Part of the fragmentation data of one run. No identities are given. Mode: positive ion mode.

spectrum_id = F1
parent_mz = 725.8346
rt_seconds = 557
m/z, Intensität
117.0902, 52
157.1040, 47
175.1289, 39
186.1240, 40
233.1749, 47
313.2032, 45
337.1047, 189
338.1081, 45
389.2599, 40
409.2683, 46
438.2880, 84
447.2896, 48
467.3120, 75
505.3346, 59
525.3511, 57
525.8521, 40
554.3735, 44
563.3754, 42
583.3970, 42
621.4212, 49
679.4714, 47
725.8342, 1000

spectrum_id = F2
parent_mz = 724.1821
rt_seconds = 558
m/z, Intensität
115.0766, 322
117.0910, 319
175.1326, 426
184.0706, 445
186.1259, 569
233.1717, 454
337.1075, 1000
380.2470, 286
389.2504, 644
409.2669, 361
438.2893, 748
447.2923, 905
448.2946, 311
467.3166, 681
467.8158, 378
496.3293, 771
505.3336, 647
525.3544, 473
563.3788, 563
612.4149, 297
621.4153, 375
679.4562, 558

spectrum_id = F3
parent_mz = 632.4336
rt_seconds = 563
m/z, Intensität
99.0837, 32
157.1240, 73
337.1051, 47
632.4321, 1000

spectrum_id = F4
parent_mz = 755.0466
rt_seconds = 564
m/z, Intensität
117.0912, 321
157.1062, 122
175.1327, 395
184.0739, 1000
186.1265, 207
215.1460, 128
233.1725, 179
291.2219, 118
313.1992, 94
337.1074, 197
737.5081, 155

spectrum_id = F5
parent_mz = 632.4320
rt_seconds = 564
m/z, Intensität
157.1222, 62
337.1074, 50
632.4329, 1000

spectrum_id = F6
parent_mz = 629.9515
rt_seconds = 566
m/z, Intensität
337.1049, 1000

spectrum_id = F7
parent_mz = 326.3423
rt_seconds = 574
m/z, Intensität
74.0637, 46
115.9663, 40
116.9718, 35
117.9796, 42
118.9650, 33
215.8900, 50
228.8962, 38
230.8637, 47
233.8977, 88
235.9009, 35
238.8798, 134
251.9086, 38
256.8883, 54
261.8950, 33
263.8863, 35
279.9028, 37
284.3301, 63
326.3425, 1000

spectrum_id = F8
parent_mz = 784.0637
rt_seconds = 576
m/z, Intensität
117.0914, 780
157.1048, 380
175.1347, 1000
184.0727, 923
186.1234, 313
233.1720, 563
255.1572, 188
291.2212, 230
313.2007, 190
337.1052, 464
725.8328, 321
726.1672, 309
781.2019, 190

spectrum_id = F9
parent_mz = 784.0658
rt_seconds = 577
m/z, Intensität
117.0913, 588
175.1343, 1000
184.0751, 966
186.1278, 248
215.1469, 364
233.1752, 649
337.1060, 462
505.3358, 201
622.4203, 253
725.8314, 317

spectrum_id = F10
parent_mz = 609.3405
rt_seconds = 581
m/z, Intensität
337.1023, 82
606.3980, 47
609.3424, 1000

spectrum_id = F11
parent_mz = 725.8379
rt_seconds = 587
m/z, Intensität
117.0912, 55
175.1323, 62
337.1020, 26
351.2262, 43
380.7483, 28
389.2511, 59
409.2689, 60
409.7737, 31
438.2897, 42
438.7985, 34
447.2964, 60
467.3023, 37
496.3361, 34
496.8384, 24
505.3331, 56
525.3483, 56
554.3825, 39
554.8818, 23
563.3832, 38
621.4255, 29
679.4651, 33
725.8356, 1000

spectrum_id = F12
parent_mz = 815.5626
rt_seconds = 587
m/z, Intensität
117.0915, 31
175.1334, 23
184.0751, 20
215.1451, 22
233.1728, 36
291.2206, 28
337.1034, 31
389.2552, 18
815.5646, 1000

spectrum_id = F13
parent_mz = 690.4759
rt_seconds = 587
m/z, Intensität
157.1195, 50
337.1022, 96
690.4741, 1000

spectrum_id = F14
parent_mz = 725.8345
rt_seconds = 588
m/z, Intensität
99.0819, 28
115.0777, 29
117.0923, 68
157.1202, 30
175.1344, 54
351.2260, 42
380.2466, 72
389.2532, 53
409.2711, 71
438.2905, 60
447.2933, 46
467.3113, 47
467.8112, 26
496.3376, 63
525.3568, 27
525.8439, 27
554.3739, 34
554.8774, 24
563.3831, 35
621.4139, 46
679.4588, 66
725.8337, 1000

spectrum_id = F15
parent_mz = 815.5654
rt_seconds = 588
m/z, Intensität
117.0912, 94
175.1338, 49
184.0751, 22
186.1272, 40
215.1431, 23
233.1780, 49
291.2154, 23
337.1070, 51
389.2552, 27
815.5654, 1000

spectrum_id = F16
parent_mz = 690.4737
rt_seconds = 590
m/z, Intensität
689.4641, 69
690.4045, 96
690.4777, 1000

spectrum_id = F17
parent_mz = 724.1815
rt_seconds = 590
m/z, Intensität
87.0446, 412
99.0779, 299
115.0781, 285
117.0938, 759
157.1045, 491
175.1323, 670
337.1064, 711
380.2500, 570
380.7548, 361
409.2731, 1000
409.7732, 433
438.2901, 591
447.2944, 680
467.3130, 835
496.3316, 522
505.3383, 691
525.3556, 498
525.8502, 302
563.3755, 684
583.3951, 371
621.4208, 587
679.4708, 529

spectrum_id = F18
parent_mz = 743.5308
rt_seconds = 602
m/z, Intensität
81.0316, 351
117.0926, 381
175.1328, 573
233.1740, 414
337.1025, 378
351.2160, 329
380.2448, 367
389.2490, 430
409.2681, 685
438.2877, 721
438.7906, 501
447.2904, 507
467.3135, 1000
496.3357, 614
496.8250, 553
505.3362, 490
525.3486, 737
554.3795, 395
563.3792, 548
622.4202, 321
679.4728, 307
737.5027, 542

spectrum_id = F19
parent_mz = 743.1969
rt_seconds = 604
m/z, Intensität
117.0884, 512
157.1242, 577
186.1243, 587
331.2142, 462
337.1005, 462
380.2445, 643
389.2501, 410
409.2678, 1000
438.2883, 793
447.2910, 508
467.3102, 544
467.8128, 558
496.3279, 715
503.3196, 406
505.3402, 443
525.3508, 948
563.3809, 587
583.4035, 420
679.4565, 662
680.4665, 508
737.5013, 515
738.5210, 423

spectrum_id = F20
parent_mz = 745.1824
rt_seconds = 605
m/z, Intensität
117.0918, 56
215.1464, 52
233.1747, 39
337.1059, 33
351.2262, 36
380.2493, 46
389.2482, 53
409.2647, 79
409.7700, 44
438.2914, 68
447.2912, 56
467.3085, 98
496.3329, 80
496.8310, 32
505.3313, 49
525.3589, 47
563.3779, 32
583.3900, 51
621.4193, 39
679.4571, 35
737.4971, 84
745.1819, 1000

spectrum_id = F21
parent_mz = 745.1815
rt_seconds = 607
m/z, Intensität
99.0798, 32
117.0927, 39
175.1333, 55
186.1248, 40
337.1075, 42
380.2440, 78
389.2505, 42
409.2677, 37
438.2912, 46
438.7904, 52
447.2896, 58
467.3112, 69
467.8097, 32
496.3329, 56
496.8315, 37
505.3336, 60
525.3543, 43
525.8517, 32
563.3749, 58
621.4163, 33
679.4620, 66
745.1795, 1000

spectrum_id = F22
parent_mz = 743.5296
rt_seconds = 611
m/z, Intensität
117.0909, 714
157.1038, 512
157.1224, 486
175.1330, 486
186.1254, 477
337.1048, 439
371.2460, 446
380.2454, 798
389.2525, 929
409.2704, 630
438.2862, 1000
438.7914, 574
447.2914, 747
467.3087, 685
496.3282, 696
505.3344, 532
525.3586, 537
554.3729, 581
563.3754, 461
621.4232, 459
679.4641, 947
737.5098, 882

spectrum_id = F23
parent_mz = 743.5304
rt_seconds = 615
m/z, Intensität
117.0912, 685
157.1041, 385
157.1223, 337
175.1334, 679
371.2439, 417
380.2512, 365
389.2529, 493
409.2693, 954
438.2893, 1000
438.7935, 310
447.2946, 725
467.3083, 729
467.8135, 358
496.3288, 718
505.3358, 528
525.3519, 550
554.3714, 475
563.3747, 417
583.3958, 358
621.4152, 433
679.4669, 493
737.5039, 548

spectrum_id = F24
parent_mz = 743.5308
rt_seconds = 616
m/z, Intensität
117.0898, 684
175.1318, 616
351.2245, 487
380.2472, 1000
389.2501, 742
409.2700, 944
409.7708, 599
438.2883, 443
438.7909, 545
447.2964, 646
467.3127, 970
496.3350, 688
496.8305, 590
505.3333, 692
525.8563, 557
554.3736, 761
554.8767, 505
563.3760, 821
583.3938, 533
621.4154, 517
679.4631, 938
737.4986, 682

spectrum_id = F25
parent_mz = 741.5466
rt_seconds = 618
m/z, Intensität
175.1326, 468
186.1256, 443
313.1982, 415
371.2441, 387
380.2472, 722
389.2542, 368
409.2674, 721
409.7726, 572
438.2880, 1000
438.7932, 590
447.2925, 714
467.3106, 693
467.8136, 473
496.3296, 626
496.8315, 442
505.3365, 536
525.3514, 655
525.8546, 473
554.3710, 457
554.8780, 358
679.4653, 506
737.4973, 568

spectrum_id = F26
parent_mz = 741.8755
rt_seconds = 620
m/z, Intensität
117.0909, 598
186.1259, 440
313.2012, 526
351.2250, 442
380.2433, 427
389.2491, 415
409.2651, 875
409.7696, 397
438.2914, 764
438.7920, 417
447.2922, 696
467.3102, 1000
467.8066, 409
496.3328, 673
496.8343, 568
505.3369, 458
525.3526, 786
525.8549, 420
554.3781, 520
564.3778, 510
679.4623, 575
737.5009, 709

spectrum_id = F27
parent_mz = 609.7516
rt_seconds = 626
m/z, Intensität
117.0903, 179
175.1332, 65
609.7479, 1000

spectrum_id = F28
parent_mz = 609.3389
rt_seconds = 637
m/z, Intensität
609.3398, 1000
609.4048, 76
609.7534, 106

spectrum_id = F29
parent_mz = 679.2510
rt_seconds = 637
m/z, Intensität
337.1038, 500
338.1051, 76
365.1375, 1000
366.1392, 216
367.1399, 46

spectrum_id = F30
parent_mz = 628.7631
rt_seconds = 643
m/z, Intensität
117.0923, 89
133.9769, 47
174.0726, 82
175.1321, 68
203.0915, 53
233.1742, 66
628.7624, 1000

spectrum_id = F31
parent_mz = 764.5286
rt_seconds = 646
m/z, Intensität
87.0437, 52
117.0927, 115
186.1259, 46
247.8320, 43
261.1357, 47
371.2324, 56
389.2524, 43
409.2695, 68
409.7686, 53
438.2889, 111
447.2957, 89
467.3124, 99
467.7988, 53
496.3289, 101
505.3303, 86
525.3480, 83
554.3809, 44
554.8816, 93
563.3770, 64
621.4216, 72
679.4614, 54
764.5314, 1000

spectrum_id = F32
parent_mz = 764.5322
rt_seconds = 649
m/z, Intensität
99.0813, 70
115.0761, 60
117.0909, 57
157.1218, 50
175.1307, 83
380.2443, 60
387.2342, 47
389.2472, 53
409.2657, 118
409.7726, 50
438.2911, 95
438.7907, 90
447.2911, 66
467.3115, 103
496.3295, 53
505.3403, 119
525.3471, 93
554.3740, 58
621.4250, 84
679.4678, 87
737.4982, 48
764.5279, 1000

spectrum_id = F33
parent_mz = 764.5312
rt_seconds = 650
m/z, Intensität
117.0912, 45
157.1225, 49
175.1346, 57
371.2415, 47
380.2500, 60
389.2524, 79
409.2690, 109
438.2902, 98
447.2890, 73
448.3018, 46
467.3068, 107
496.3257, 42
505.3374, 44
525.3583, 68
525.8556, 52
554.3688, 77
563.3754, 42
621.4149, 64
679.4600, 48
737.5004, 79
738.4913, 45
764.5285, 1000

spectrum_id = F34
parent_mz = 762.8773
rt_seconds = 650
m/z, Intensität
117.0911, 997
155.0794, 333
157.1238, 443
175.1322, 385
186.1242, 382
331.2116, 324
380.2420, 372
389.2475, 615
409.2665, 395
438.2879, 1000
438.7849, 566
447.2956, 366
467.3056, 534
468.3095, 294
496.3354, 505
505.3310, 447
525.3419, 388
525.8362, 320
583.3979, 456
621.4127, 583
680.4616, 298
737.5056, 657

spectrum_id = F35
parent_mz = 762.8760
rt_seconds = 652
m/z, Intensität
99.0807, 505
117.0916, 762
174.0723, 413
175.1316, 587
186.1228, 402
232.1154, 505
351.2243, 402
380.2539, 502
389.2541, 591
409.2668, 818
438.2843, 583
438.7908, 530
447.2922, 548
467.3140, 812
496.3272, 708
505.3385, 488
525.3506, 1000
525.8567, 434
554.3712, 523
563.3699, 370
621.4269, 523
737.5093, 737

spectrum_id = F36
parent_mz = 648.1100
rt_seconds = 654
m/z, Intensität
117.0903, 90
175.1314, 104
186.1263, 60
203.0922, 92
233.1735, 52
337.1050, 1000
338.1114, 128
648.1097, 755

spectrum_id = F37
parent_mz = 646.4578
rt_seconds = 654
m/z, Intensität
117.0907, 223
117.9615, 97
175.1327, 189
186.1247, 129
337.1044, 1000

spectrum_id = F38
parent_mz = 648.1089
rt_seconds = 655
m/z, Intensität
115.9646, 76
117.0917, 70
174.0710, 39
175.0729, 85
175.1330, 90
186.1246, 51
233.1777, 37
337.1036, 699
389.2537, 41
648.1111, 1000

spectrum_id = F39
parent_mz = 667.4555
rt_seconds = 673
m/z, Intensität
117.0920, 100
175.1328, 76
186.1263, 66
203.0935, 54
232.1142, 58
313.2015, 60
371.2397, 55
667.4600, 1000

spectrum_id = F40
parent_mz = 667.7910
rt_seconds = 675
m/z, Intensität
81.0328, 49
117.0905, 90
233.1785, 66
667.7888, 1000

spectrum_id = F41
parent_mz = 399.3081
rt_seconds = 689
m/z, Intensität
115.9632, 290
116.9719, 79
117.9590, 98
119.9532, 54
133.9746, 181
149.9863, 59
331.9505, 58
373.9635, 71
379.3091, 52
397.3252, 64
399.3109, 1000

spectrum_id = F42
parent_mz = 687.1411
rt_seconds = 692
m/z, Intensität
117.0903, 72
175.1334, 79
233.1737, 63
687.1422, 1000

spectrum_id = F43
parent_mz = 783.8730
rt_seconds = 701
m/z, Intensität
117.0894, 70
273.1909, 56
409.2767, 64
409.7671, 73
438.2861, 66
467.3057, 66
467.8123, 65
496.3313, 53
496.8359, 71
505.3398, 68
563.3774, 53
621.4209, 70
783.8793, 1000

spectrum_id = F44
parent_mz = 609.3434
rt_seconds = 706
m/z, Intensität
133.9763, 44
337.1012, 42
609.3400, 1000

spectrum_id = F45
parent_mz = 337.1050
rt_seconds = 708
m/z, Intensität
335.1835, 107
337.1043, 1000

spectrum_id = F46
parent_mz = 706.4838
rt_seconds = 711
m/z, Intensität
117.0918, 46
175.1341, 47
365.1352, 494
366.1394, 86
409.2648, 37
706.4877, 1000

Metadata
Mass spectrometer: maXis
Study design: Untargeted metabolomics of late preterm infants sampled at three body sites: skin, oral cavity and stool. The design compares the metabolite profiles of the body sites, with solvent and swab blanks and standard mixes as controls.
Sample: method: C18 RP-UPLC maXis Impact positive mode; run type: blank
